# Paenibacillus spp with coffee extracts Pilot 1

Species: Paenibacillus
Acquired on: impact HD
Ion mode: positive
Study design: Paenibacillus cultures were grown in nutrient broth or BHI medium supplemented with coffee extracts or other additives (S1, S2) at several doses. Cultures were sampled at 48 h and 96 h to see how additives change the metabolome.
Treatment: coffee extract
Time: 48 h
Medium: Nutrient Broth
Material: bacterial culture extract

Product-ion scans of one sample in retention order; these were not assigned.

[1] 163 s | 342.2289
70.0317:736 72.0477:81 84.0495:307 86.0657:999 110.0437:411 112.0593:67 115.0590:57 120.0544:406 129.0769:348 130.0603:103 132.0772:73 136.0514:134 141.0795:62 142.0989:62 155.0585:75 156.0540:108 159.0690:55 175.0981:113 183.1289:985 184.1315:67 185.1442:106 187.1245:116 199.1626:79 211.1266:94 229.1383:344 231.1520:67 244.1520:53 245.1701:118

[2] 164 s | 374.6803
70.0318:315 84.0135:138 84.0494:258 86.0655:845 110.0431:257 120.0544:769 129.0767:534 130.0607:131 131.0925:122 132.0771:157 136.0515:127 143.0943:131 147.0895:328 155.0587:290 167.0601:586 183.1289:215 185.0728:285 197.1098:328 199.1621:148 215.1216:300 217.1167:255 226.1380:195 233.0791:137 242.1340:233 243.1186:400 244.1502:999 245.1538:138 337.2124:128

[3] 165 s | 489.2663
70.0317:652 86.0655:359 110.0433:131 116.0437:283 120.0544:331 127.0609:139 129.0770:290 136.0511:850 141.0785:102 143.0940:140 155.0591:190 166.0646:109 169.1128:172 183.1291:779 197.1097:118 201.1048:225 211.1268:744 212.1296:123 217.1163:224 229.1379:275 233.1125:999 234.1156:189 261.1094:432 263.1255:721 264.1281:109 279.1213:326 374.1985:121 376.1785:155

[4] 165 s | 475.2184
70.0317:197 84.0496:36 86.0655:112 104.0243:43 110.0435:54 120.0545:140 126.0292:28 127.0616:38 129.0768:89 136.0512:35 143.0937:38 153.0433:57 155.0592:41 156.0550:34 159.0365:46 169.1122:40 171.0555:419 171.0921:22 172.0579:37 183.1292:87 199.1617:26 211.1266:46 217.1160:24 219.0625:195 220.0668:24 229.1384:999 230.1416:167 263.1250:23

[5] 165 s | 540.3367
70.0315:171 86.0656:189 98.0306:75 110.0437:54 120.0541:92 126.0295:115 127.0608:48 129.0768:129 136.0511:65 143.0941:54 155.0594:65 169.1120:42 171.0557:61 183.1294:603 184.1321:83 195.0940:86 211.1267:576 212.1288:89 215.1215:51 233.1343:86 308.1861:158 312.1816:75 326.1972:48 330.1924:336 331.1956:80 427.2493:999 428.2521:291 540.3367:67

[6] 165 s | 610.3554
70.0318:221 86.0655:243 110.0433:129 120.0546:157 129.0769:262 136.0515:175 155.0588:201 156.0545:110 169.1122:127 171.0550:108 183.1294:781 184.0886:124 184.1329:111 189.1041:120 195.0577:141 197.1101:206 211.1266:598 212.0857:739 286.1636:999 287.1674:167 308.1498:153 309.1460:160 325.1769:420 366.1566:127 400.2122:144 422.2338:166 497.2679:282 610.3549:529

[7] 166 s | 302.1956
70.0314:125 84.0492:139 86.0657:999 87.0688:75 91.0244:33 103.0259:48 110.0434:249 112.0591:55 115.0607:56 120.0543:414 121.0589:35 129.0766:187 130.0392:54 132.0761:30 136.0520:37 141.0787:36 143.0937:622 144.0568:33 144.0965:42 156.0544:63 159.0675:32 167.0631:30 171.0912:44 175.1007:31 183.1273:41 185.0818:31 195.0574:34 212.0870:38

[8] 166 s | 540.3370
70.0317:189 86.0656:199 98.0309:81 110.0439:32 120.0540:64 126.0294:149 129.0767:82 136.0511:40 155.0590:40 167.0965:44 171.0552:44 183.1293:672 184.1322:90 195.0938:97 211.1266:580 212.1289:83 215.1219:46 233.1335:101 308.1859:170 309.1894:35 312.1807:89 326.1972:54 330.1921:363 331.1947:75 427.2492:999 428.2522:299 429.2551:38 540.3369:65

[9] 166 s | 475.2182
70.0319:340 84.0497:83 86.0657:228 104.0243:59 110.0433:115 120.0543:344 127.0611:190 129.0771:242 136.0513:100 143.0942:81 153.0434:80 155.0591:244 156.0560:66 169.1123:62 171.0554:488 172.0584:54 183.1293:133 197.1102:49 217.1163:233 219.0630:209 223.0911:118 226.1021:60 229.1385:999 230.1418:164 245.1129:107 302.1389:55 320.1502:154 377.1746:73

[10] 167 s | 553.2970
70.0315:123 86.0655:97 120.0543:73 129.0770:62 136.0515:42 155.0595:40 167.0606:77 183.1291:170 184.0883:106 195.0579:87 211.1263:193 212.0855:439 213.0842:52 229.1385:999 230.0975:226 230.1417:140 239.1238:53 264.1214:37 267.1204:83 308.1493:68 309.1350:167 310.1381:37 325.1768:210 326.1638:89 343.1883:125 423.2202:38 440.2454:206 441.2476:55

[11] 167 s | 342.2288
70.0317:461 71.0340:25 72.0477:101 84.0132:33 84.0500:118 86.0655:744 87.0690:30 98.0304:28 103.0265:26 110.0435:182 112.0588:25 116.0438:35 120.0537:171 129.0406:27 129.0767:136 132.0761:59 136.0516:41 156.0537:39 183.1289:312 185.1447:206 197.1097:38 199.1613:62 211.1263:67 229.1382:999 230.1412:84 231.1518:61 245.1687:26 319.0856:34

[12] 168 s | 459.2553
70.0318:271 72.0478:38 86.0654:47 98.0308:89 110.0433:29 120.0544:61 126.0291:94 129.0770:38 136.0513:38 155.0586:21 166.0646:39 167.0964:26 169.1122:311 170.1155:43 183.1295:35 195.0940:54 197.1098:168 198.1123:29 263.1252:999 264.1285:208 360.1829:587 361.1860:165 362.1884:20

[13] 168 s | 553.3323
70.0317:123 86.0653:70 120.0540:60 129.0769:49 136.0511:34 155.0590:37 167.0603:84 183.1294:170 184.0881:110 195.0576:88 211.1265:171 212.0855:420 213.0884:48 229.1384:999 230.1416:141 239.1236:57 264.1210:37 267.1205:71 307.1652:35 308.1495:71 309.1350:169 310.1377:36 325.1763:174 326.1644:84 343.1879:101 440.2448:170 441.2468:47 553.3317:167

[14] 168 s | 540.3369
70.0318:157 86.0654:148 98.0305:74 120.0542:50 126.0291:124 129.0766:67 136.0513:32 155.0586:54 167.0961:42 183.1294:655 184.1324:90 195.0941:92 211.1266:558 212.1293:86 215.1217:40 229.1387:32 233.1342:85 308.1854:179 309.1891:30 312.1806:83 326.1970:43 330.1926:340 331.1957:71 409.2377:30 427.2492:999 428.2524:289 429.2536:44 540.3353:63

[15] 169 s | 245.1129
70.0316:150 84.0494:32 91.0247:28 98.0301:71 103.0258:83 111.9990:25 118.0389:23 120.0544:573 121.0581:28 125.0457:26 126.0520:36 130.0398:42 131.0240:32 132.0553:47 137.0462:32 144.0569:21 146.0367:54 148.0518:29 153.0431:129 154.0510:999 155.0533:53 159.0692:91 170.0397:22 172.0910:188 188.0511:41 217.1165:73 245.1137:70

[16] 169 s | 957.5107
115.0600:30 183.1291:39 198.1054:22 217.1014:101 226.1022:176 314.1604:999 315.1634:148 323.1614:57 406.2028:67 408.2541:47 434.1983:276 435.2014:64 436.2502:106 437.2524:28 524.3054:71 525.3065:25 531.2540:114 532.2568:34 616.3457:96 617.3468:36 644.3405:166 645.3426:61 957.5049:30

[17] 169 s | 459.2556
70.0316:255 72.0476:40 86.0655:28 98.0308:85 120.0544:44 126.0293:98 129.0772:20 136.0512:22 166.0649:31 167.0963:27 169.1123:313 170.1153:42 195.0940:49 197.1096:162 198.1123:22 263.1252:999 264.1284:203 360.1830:587 361.1862:158

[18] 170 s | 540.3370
70.0318:148 86.0656:150 98.0307:68 120.0543:85 126.0292:121 129.0766:61 136.0510:43 155.0590:61 167.0968:41 169.1125:30 183.1294:599 184.1325:77 195.0942:95 211.1265:554 212.1296:83 215.1221:45 233.1339:93 251.0883:70 308.1862:169 309.1883:39 312.1813:72 326.1971:45 330.1925:332 331.1949:67 427.2490:999 428.2525:272 429.2542:35 540.3364:60

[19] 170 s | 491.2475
70.0317:517 86.0657:187 110.0435:117 120.0542:904 129.0768:169 136.0508:407 159.0690:109 183.0933:278 183.1290:94 188.0514:96 199.0892:999 200.0919:134 217.1165:458 221.0864:97 227.0863:989 228.0884:151 229.1022:656 229.1385:588 230.1421:123 235.1282:106 245.1116:394 247.1139:190 249.0837:105 326.1611:116 344.1723:897 345.1755:200 374.1638:122 491.2462:161

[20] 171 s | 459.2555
70.0317:263 72.0478:39 86.0655:34 98.0309:85 120.0544:40 126.0290:95 129.0768:24 166.0647:33 167.0960:29 169.1122:314 170.1154:39 195.0940:45 197.1097:157 198.1123:24 263.1252:999 264.1283:211 360.1829:574 361.1861:165

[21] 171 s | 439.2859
70.0317:192 86.0656:119 98.0308:77 120.0544:83 126.0291:85 129.0774:30 143.0940:21 167.0966:24 183.1292:200 184.1324:24 195.0941:39 211.1265:117 229.1384:999 230.1414:146 326.1969:579 327.2003:123

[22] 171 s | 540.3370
70.0318:161 86.0655:193 98.0310:78 110.0442:42 120.0544:108 126.0293:117 129.0772:79 136.0511:50 155.0594:46 167.0969:47 169.1125:48 183.1293:639 184.1325:90 195.0940:96 211.1266:583 212.1291:84 215.1218:46 233.1338:86 251.0879:65 308.1854:160 309.1887:45 312.1808:79 326.1972:46 330.1924:337 331.1958:74 427.2493:999 428.2525:299 540.3370:67

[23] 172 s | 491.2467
70.0318:417 86.0656:190 110.0437:93 120.0542:784 129.0767:154 136.0511:302 155.0584:88 159.0694:148 183.0927:185 183.1294:320 188.0512:176 199.0892:586 201.0842:148 211.1269:139 217.1164:313 227.0861:555 228.0888:87 229.1023:401 233.1124:328 245.1131:999 246.1170:167 247.1131:111 261.1096:155 266.0993:139 281.1371:159 344.1718:473 345.1756:115 378.1943:134

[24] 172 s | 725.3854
70.0316:66 86.0657:42 167.0606:56 183.1295:258 184.0883:111 189.1037:57 195.0576:57 201.1049:106 211.1265:228 212.0855:677 213.0876:71 229.1019:45 245.1132:40 286.1637:999 287.1669:163 309.1445:143 325.1764:40 326.1640:45 377.2109:55 394.2381:78 400.2125:79 405.2067:44 422.2339:169 423.2364:44 480.2415:39 497.2686:664 498.2712:198 537.2632:39

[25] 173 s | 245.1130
70.0316:159 91.0241:27 98.0307:213 103.0256:113 111.9990:30 118.0385:20 120.0544:832 121.0578:52 125.0453:28 126.0530:36 130.0400:22 131.0244:26 132.0561:26 137.0465:31 146.0361:29 153.0433:138 154.0510:999 155.0542:58 159.0695:39 172.0911:170 217.1158:56 245.1127:66

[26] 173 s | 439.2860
70.0318:184 86.0655:119 98.0308:75 120.0543:86 126.0294:88 129.0768:32 167.0964:22 183.1293:199 184.1327:25 195.0942:38 211.1265:122 229.1385:999 230.1414:149 326.1971:559 327.2005:132

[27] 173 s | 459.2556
70.0318:240 72.0476:38 86.0656:50 98.0310:78 110.0435:26 120.0542:68 126.0293:87 129.0768:36 143.0937:21 166.0648:33 167.0967:29 169.1123:300 170.1153:43 195.0940:50 197.1095:165 198.1118:26 201.1054:20 217.1171:20 229.1384:48 263.1252:999 264.1287:202 265.1316:20 360.1828:564 361.1859:152

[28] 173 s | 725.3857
70.0315:112 86.0655:101 120.0541:158 129.0767:132 136.0514:92 155.0587:96 183.1295:346 184.0885:102 197.1097:72 201.1050:121 211.1265:321 212.0856:655 213.0877:83 226.1024:71 229.1382:106 244.1144:285 245.1134:839 246.1166:131 286.1637:999 287.1664:130 309.1451:121 394.2379:82 400.2127:86 422.2330:148 427.2491:128 440.2456:97 497.2688:519 498.2716:161

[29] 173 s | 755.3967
70.0318:90 86.0655:126 120.0538:56 129.0766:93 155.0593:79 167.0602:78 183.1297:70 184.0879:127 195.0579:50 211.1278:76 212.0856:696 213.0886:84 226.1018:83 229.1387:999 230.1423:134 244.1139:130 309.1370:57 316.1391:86 325.1772:49 326.1626:65 343.1891:86 423.2189:53 427.2494:93 440.2444:570 441.2480:161 527.2419:60 752.4248:49 753.4363:59

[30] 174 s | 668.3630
70.0317:68 167.0602:87 183.1295:32 184.0882:125 195.0576:69 201.1051:107 212.0854:555 213.0881:65 229.1029:31 229.1384:999 230.1418:143 244.1138:22 264.1205:35 292.1173:24 309.1357:74 326.1609:62 343.1882:76 377.2101:23 423.2175:40 440.2448:347 441.2474:104

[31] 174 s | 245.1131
70.0317:147 86.0649:24 91.0239:24 98.0307:201 103.0254:108 111.9996:35 120.0544:850 121.0575:45 125.0451:26 126.0532:34 131.0231:25 137.0466:47 148.0523:23 153.0433:138 154.0510:999 155.0542:49 172.0908:171 217.1163:68 245.1130:66

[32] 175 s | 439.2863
70.0316:224 84.0494:32 86.0655:175 98.0309:86 110.0435:34 120.0541:155 126.0291:90 129.0767:66 136.0513:29 143.0937:23 167.0963:28 169.1124:22 183.1292:369 184.1324:47 195.0938:43 211.1263:184 212.1294:23 229.1386:999 230.1418:160 231.1488:25 326.1971:576 327.2004:137

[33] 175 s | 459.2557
70.0318:265 72.0475:45 84.0496:36 86.0656:104 98.0304:77 110.0438:66 120.0545:136 126.0292:112 127.0616:26 129.0771:79 136.0510:35 143.0935:34 155.0592:36 156.0548:24 166.0644:34 167.0968:35 169.1121:339 170.1153:45 173.1076:29 183.1298:32 195.0936:51 197.1093:182 201.1053:41 217.1168:24 263.1253:999 264.1283:190 360.1830:549 361.1862:148

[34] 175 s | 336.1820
70.0318:498 84.0497:240 86.0655:642 96.0515:66 110.0434:583 120.0541:999 121.0573:99 125.0449:170 129.0769:228 130.0609:113 139.0625:72 141.0774:206 143.0938:400 147.0898:60 156.0796:324 166.0652:127 167.0601:343 177.0808:59 183.1304:77 184.0861:156 189.0217:61 195.0579:135 201.1056:446 212.0858:148 229.1381:162 239.1241:114 244.1519:64 309.1324:136

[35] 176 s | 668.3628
70.0317:91 86.0654:43 120.0545:33 129.0770:42 136.0510:38 147.0528:26 155.0588:27 167.0602:104 183.1293:61 184.0879:134 195.0576:77 201.1050:119 211.1264:44 212.0853:559 213.0881:70 229.1029:37 229.1385:999 230.1420:156 244.1142:79 264.1211:40 309.1353:78 326.1612:60 343.1877:75 377.2098:27 423.2191:36 427.2479:47 440.2448:297 441.2469:84

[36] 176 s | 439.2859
70.0317:259 84.0491:47 86.0653:215 98.0306:86 110.0436:78 116.0434:27 120.0541:176 126.0288:89 129.0768:98 136.0507:45 155.0592:21 159.0682:20 167.0954:25 167.1319:20 169.1113:26 183.1293:523 184.1321:57 185.1435:20 195.0935:50 211.1263:312 212.1294:37 229.1384:999 230.1415:147 231.1484:27 244.1494:23 326.1968:530 327.2000:125 328.2068:31

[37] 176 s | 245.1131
70.0312:155 84.0496:70 86.0656:167 91.0247:32 98.0312:231 103.0252:137 105.0417:32 110.0441:112 112.0007:21 112.0593:20 113.0802:29 120.0542:916 121.0587:40 129.0765:29 130.0421:42 131.0218:21 136.0483:22 137.0466:38 148.0532:50 153.0424:130 154.0509:999 155.0532:78 156.0576:29 169.1133:31 172.0913:148 197.1113:60 217.1167:42 245.1129:100

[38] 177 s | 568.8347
70.0317:88 86.0656:57 110.0433:48 120.0542:50 129.0768:115 133.0361:63 156.0544:127 159.0692:56 183.1293:49 197.1099:35 198.1057:38 213.0696:143 215.1223:32 226.1021:233 227.1068:34 229.1386:113 230.0974:999 231.1005:141 243.1210:44 326.1974:179 327.2013:36 339.1930:145 340.1945:33 360.1846:34 468.2416:246 469.2447:72 553.3308:33 566.2709:61

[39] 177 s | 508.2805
70.0319:335 120.0544:357 129.0770:203 136.0512:999 137.0546:115 147.0894:225 155.0590:476 183.1296:454 217.1165:754 218.1195:141 226.1387:191 229.1386:664 230.1414:116 233.1126:340 240.1556:143 244.1506:976 245.1134:308 245.1539:144 252.1199:300 261.1097:328 304.6805:121 326.1973:265 337.2139:858 338.2171:193 365.2103:546 366.2140:137 426.7457:119 484.2886:122

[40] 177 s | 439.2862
70.0317:222 86.0654:160 98.0308:53 110.0435:27 116.0437:154 120.0543:79 126.0293:57 129.0766:34 136.0508:25 155.1310:21 183.1293:999 184.1325:134 211.1264:755 212.1295:113 229.1384:469 230.1416:72 324.2176:67 326.1966:196 327.2003:41 439.2870:29

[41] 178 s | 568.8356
70.0318:109 86.0656:73 110.0435:41 120.0544:77 129.0768:130 133.0358:63 136.0506:50 156.0549:89 159.0695:43 169.1121:41 183.1292:62 197.1103:44 211.1270:40 213.0698:147 215.1216:52 226.1023:267 229.1388:169 230.0972:999 231.0999:146 243.1208:46 284.1261:50 326.1970:262 327.1999:53 339.1933:156 340.1942:43 360.1844:41 468.2418:256 469.2431:86

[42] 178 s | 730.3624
70.0317:106 84.0493:36 86.0658:35 120.0541:37 129.0766:123 130.0607:30 136.0506:27 147.0896:129 155.0585:24 167.0605:36 183.1289:39 211.1270:30 217.1166:275 218.1197:41 226.1389:158 227.1398:33 244.1168:35 244.1506:999 245.1139:64 245.1532:140 340.1234:204 341.1268:44 391.2263:52 459.2021:49 487.1965:32 488.2827:123 489.2859:41 730.3612:727

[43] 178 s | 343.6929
70.0316:546 84.0496:51 86.0653:101 110.0431:132 112.0593:278 115.0604:48 120.0544:250 127.0610:160 129.0777:124 140.0571:67 142.0733:75 152.0585:52 154.0740:96 155.0594:214 156.0559:71 157.0856:194 169.0869:491 183.1291:82 186.1151:267 197.0842:352 214.1126:999 215.1147:102 217.1157:176 229.1388:417 274.1420:52 294.1447:55 310.1886:52 311.1712:179

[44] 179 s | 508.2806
70.0317:309 120.0543:346 129.0767:169 136.0512:999 137.0545:119 147.0896:203 155.0592:420 183.1295:413 217.1167:724 218.1192:128 226.1388:177 229.1387:987 230.1416:188 233.1125:334 240.1555:121 244.1507:918 245.1136:268 245.1536:143 249.1452:126 252.1195:256 261.1095:298 304.6807:124 326.1977:161 337.2144:779 338.2169:195 365.2102:495 366.2126:126 484.2883:112

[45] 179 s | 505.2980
70.0317:399 84.0498:77 86.0655:138 119.0222:73 120.0544:375 127.0613:103 129.0768:191 130.0610:94 136.0512:999 137.0544:87 147.0895:205 155.0590:672 183.1295:508 217.1164:552 226.1385:134 229.1385:591 230.1417:97 233.1124:220 240.1552:165 244.1506:667 245.1138:178 249.1449:89 252.1197:268 261.1095:148 337.2144:629 338.2169:111 365.2103:302 484.2887:76

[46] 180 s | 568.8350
70.0317:306 86.0658:292 110.0433:132 120.0543:339 129.0770:302 136.0511:405 155.0591:193 156.0552:156 183.1297:295 211.1271:217 213.0702:159 215.1223:154 217.1163:261 226.1025:392 229.1388:458 230.0975:999 231.0985:150 244.1504:200 245.1141:129 263.1258:197 265.1052:198 326.1971:612 327.1993:154 337.2140:200 339.1936:262 360.1830:235 365.2121:128 468.2424:290

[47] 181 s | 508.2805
70.0316:347 86.0656:247 120.0544:568 129.0768:276 136.0510:999 137.0544:104 147.0895:190 155.0590:488 183.1290:503 211.1254:109 217.1165:727 218.1198:119 226.1384:198 229.1382:715 230.1422:145 233.1129:367 240.1554:148 244.1505:938 245.1132:371 245.1528:144 252.1199:277 261.1093:294 326.1971:322 337.2139:808 338.2162:166 365.2097:474 366.2125:118 484.2869:105

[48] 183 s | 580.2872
70.0318:165 84.0501:129 86.0654:292 110.0437:164 112.0593:101 120.0544:999 121.0575:96 129.0768:661 136.0508:202 155.0587:126 166.0645:186 181.0766:185 183.1296:200 209.0751:238 211.1266:108 215.1212:97 217.1175:137 229.1385:106 240.1283:183 245.1141:100 251.0994:190 260.1819:113 268.1267:410 286.1377:243 313.1436:150 433.2129:449 434.2173:131 580.2874:967

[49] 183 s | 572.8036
70.0319:203 86.0656:200 120.0544:241 129.0772:179 136.0512:185 155.0589:134 169.1121:86 183.1290:321 197.1104:129 201.1048:81 211.1266:229 215.1214:416 217.1158:195 226.1031:88 229.1381:999 230.1411:167 243.1186:299 244.1169:117 244.1503:102 245.1138:110 263.1256:251 265.1044:163 328.2090:78 337.2147:97 342.1911:92 360.1836:415 361.1873:76 457.2441:268

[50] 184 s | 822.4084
70.0319:88 120.0546:68 129.0770:54 136.0511:96 166.0647:201 169.1123:355 197.1097:477 207.0946:100 209.0748:93 229.1383:78 235.0917:122 244.1140:85 263.1255:618 264.1284:111 298.1651:69 326.1607:999 327.1638:194 332.1511:159 374.1625:103 392.1729:123 397.2018:199 431.2230:91 532.2721:148 560.2692:375 561.2733:132 588.3010:393 589.3055:140 822.4091:98

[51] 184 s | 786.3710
70.0317:133 86.0656:141 120.0544:122 129.0768:139 136.0516:87 155.0587:85 183.1293:123 197.1090:90 211.1270:101 213.0699:587 226.1023:71 227.0876:114 229.1383:999 230.1413:149 244.1137:136 245.1140:80 247.0931:70 263.1257:91 284.1118:284 344.1724:263 346.1160:98 360.1842:87 459.2067:69 487.1778:204 512.2691:111 588.3003:81 783.4554:90 784.4522:76
